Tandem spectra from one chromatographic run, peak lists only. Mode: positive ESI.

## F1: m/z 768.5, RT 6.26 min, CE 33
# Vs > 50 %
589.8
# S 20–50 %
571.6
# M 5–20 %
335.3 / 337.4 / 463.4 / 469.6 / 489.6 / 495.6 / 519.7 / 589.2 / 733.2 / 733.9
# W ≤ 5 %
309.5 / 311.4 / 445.6 / 491.5 / 523.6 / 751.7

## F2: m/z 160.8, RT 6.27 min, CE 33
# Vs > 50 %
128.9
# M 5–20 %
143.0 / 144.0 / 161.0
# W ≤ 5 %
127.8 / 142.1

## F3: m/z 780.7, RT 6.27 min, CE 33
# Vs > 50 %
500.5 / 502.4 / 522.7 / 745.8 / 760.9 / 762.0 / 763.1
# S 20–50 %
479.6 / 503.9 / 509.6 / 518.7 / 520.6 / 535.8 / 591.5 / 684.1 / 721.2 / 743.4 / 744.6

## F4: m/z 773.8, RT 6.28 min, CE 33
# Vs > 50 %
495.5
# S 20–50 %
493.4 / 496.5 / 519.4
# M 5–20 %
520.4 / 521.4
# W ≤ 5 %
522.5

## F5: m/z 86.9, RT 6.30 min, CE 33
# Vs > 50 %
86.9
# W ≤ 5 %
86.0

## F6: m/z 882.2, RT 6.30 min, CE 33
# Vs > 50 %
603.7
# S 20–50 %
604.7
# M 5–20 %
603.1 / 863.5
# W ≤ 5 %
621.8 / 834.4 / 862.8

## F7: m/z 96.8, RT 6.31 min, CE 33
# Vs > 50 %
96.9
# W ≤ 5 %
69.0 / 78.9

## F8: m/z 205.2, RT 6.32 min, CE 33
# Vs > 50 %
186.1 / 187.1
# S 20–50 %
170.1
# M 5–20 %
149.1 / 169.2 / 188.0
# W ≤ 5 %
173.0

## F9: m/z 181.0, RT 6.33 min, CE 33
# Vs > 50 %
133.0 / 134.0 / 163.1
# S 20–50 %
135.1 / 148.9
# M 5–20 %
132.2 / 147.9 / 162.1 / 164.1
# W ≤ 5 %
153.1 / 161.1 / 166.0

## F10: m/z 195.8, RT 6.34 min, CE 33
# Vs > 50 %
163.9
# M 5–20 %
163.0
# W ≤ 5 %
177.1 / 178.1 / 181.7

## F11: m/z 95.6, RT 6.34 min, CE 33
# Vs > 50 %
94.9 / 96.0

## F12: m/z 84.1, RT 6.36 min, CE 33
# Vs > 50 %
83.9

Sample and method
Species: Nicotiana tabacum
Run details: method: LC-MS positive ion mode, Thermo LTQ; material: leaf; strain: White Burley
Dataset: M-CMV infected Nicotiana tabacum
